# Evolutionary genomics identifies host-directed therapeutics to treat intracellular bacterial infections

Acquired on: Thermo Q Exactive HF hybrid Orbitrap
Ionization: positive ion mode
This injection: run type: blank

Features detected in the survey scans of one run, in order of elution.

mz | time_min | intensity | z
746.3478 | 4.61 | 3.5e5 | 1
713.3611 | 4.61 | 1.7e5 | -
753.3926 | 4.61 | 1.6e5 | 1
434.4209 | 4.61 | 8.7e4 | -
688.2691 | 4.61 | 8.7e4 | -
706.4210 | 4.61 | 7.2e4 | -
589.4613 | 4.62 | 4.0e5 | 1
823.4705 | 4.62 | 4.0e5 | 1
874.5410 | 4.62 | 3.7e5 | -
766.3873 | 4.62 | 1.3e5 | -
718.3160 | 4.62 | 1.1e5 | -
570.5470 | 4.62 | 4.6e5 | 1
782.5485 | 4.62 | 4.4e5 | 1
690.2847 | 4.62 | 2.1e5 | 1
712.4696 | 4.62 | 1.6e5 | 1
959.5191 | 4.62 | 1.3e5 | 1
273.1672 | 4.62 | 1.2e5 | -
514.4103 | 4.62 | 1.1e5 | -
760.3048 | 4.62 | 1.0e5 | -
740.5015 | 4.62 | 9.4e4 | 1
796.5643 | 4.63 | 3.2e5 | 1
496.4729 | 4.63 | 8.2e4 | -
875.5449 | 4.63 | 1.9e5 | 1
795.4391 | 4.63 | 1.7e5 | 1
711.3452 | 4.64 | 2.7e5 | 1
830.5782 | 4.64 | 2.0e5 | 1
716.3003 | 4.64 | 1.7e5 | 1
752.3722 | 4.64 | 1.2e5 | -
636.6290 | 4.64 | 9.0e4 | 1
301.7954 | 4.64 | 9.1e4 | -
879.4962 | 4.64 | 8.0e4 | -
865.4808 | 4.64 | 7.3e4 | -
650.6445 | 4.65 | 7.5e4 | 1
762.3445 | 4.65 | 1.3e5 | 1
757.3873 | 4.65 | 1.3e5 | 1
582.5094 | 4.66 | 7.7e4 | -
301.7893 | 4.67 | 1.0e5 | -
796.2628 | 4.67 | 7.3e4 | -
877.2627 | 4.67 | 8.5e4 | 1
851.2521 | 4.68 | 2.2e5 | 1
893.2769 | 4.68 | 8.4e4 | 1
475.4989 | 4.68 | 8.2e4 | -
569.3850 | 4.68 | 1.4e5 | 1
564.4295 | 4.68 | 1.3e5 | 1
850.2516 | 4.69 | 2.4e5 | -
1138.7548 | 4.69 | 8.2e4 | 1
891.2772 | 4.69 | 1.2e5 | 1
777.5386 | 4.70 | 4.2e5 | 1
799.5205 | 4.70 | 2.4e5 | -
448.3765 | 4.70 | 1.1e5 | -
821.5018 | 4.70 | 7.8e4 | -
443.4208 | 4.70 | 1.0e5 | 1
471.4523 | 4.70 | 9.4e4 | 1
426.3942 | 4.71 | 1.8e5 | -
527.5148 | 4.71 | 1.1e5 | 1
1052.3219 | 4.71 | 1.1e5 | 1
368.3889 | 4.71 | 1.0e5 | -
397.1834 | 4.71 | 2.7e5 | -
808.5694 | 4.71 | 2.6e5 | 1
800.5239 | 4.71 | 1.0e5 | 1
1057.2777 | 4.72 | 8.1e4 | -
757.5607 | 4.72 | 1.7e5 | 1
718.3161 | 4.75 | 1.2e5 | 1
713.3608 | 4.75 | 9.3e4 | -
769.3865 | 4.77 | 9.3e4 | 1
774.3421 | 4.77 | 7.4e4 | -
834.5848 | 4.77 | 1.3e5 | -
423.2830 | 4.77 | 1.2e5 | -
611.5446 | 4.79 | 1.4e5 | -
794.5486 | 4.79 | 1.0e5 | -
569.5412 | 4.79 | 3.3e5 | -
1550.0602 | 4.79 | 2.9e5 | 1
739.3765 | 4.79 | 2.6e5 | 1
863.6348 | 4.79 | 2.0e5 | 1
1501.1401 | 4.79 | 1.6e5 | 1
785.5188 | 4.79 | 1.6e5 | -
767.4072 | 4.79 | 9.8e4 | -
603.5350 | 4.79 | 9.7e4 | -
445.3387 | 4.79 | 8.5e4 | -
956.4793 | 4.79 | 8.3e4 | -
1506.0955 | 4.80 | 3.7e5 | 1
843.6815 | 4.80 | 3.6e5 | 1
1528.0775 | 4.80 | 3.5e5 | 1
829.6659 | 4.80 | 3.2e5 | 1
763.5366 | 4.80 | 3.0e5 | -
844.4833 | 4.80 | 2.1e5 | 1
301.7949 | 4.80 | 2.0e5 | -
780.5128 | 4.80 | 1.8e5 | 1
329.2467 | 4.80 | 1.6e5 | -
741.5555 | 4.80 | 1.4e5 | -
781.4223 | 4.80 | 1.3e5 | 1
929.4604 | 4.80 | 1.1e5 | 1
795.4387 | 4.80 | 1.1e5 | 1
922.4999 | 4.80 | 1.0e5 | 1
576.4175 | 4.80 | 8.6e4 | -
502.3169 | 4.80 | 8.1e4 | -
485.4679 | 4.80 | 7.8e4 | -
912.4718 | 4.80 | 7.4e4 | -
939.4892 | 4.80 | 7.2e4 | -
1505.0881 | 4.80 | 7.0e4 | -
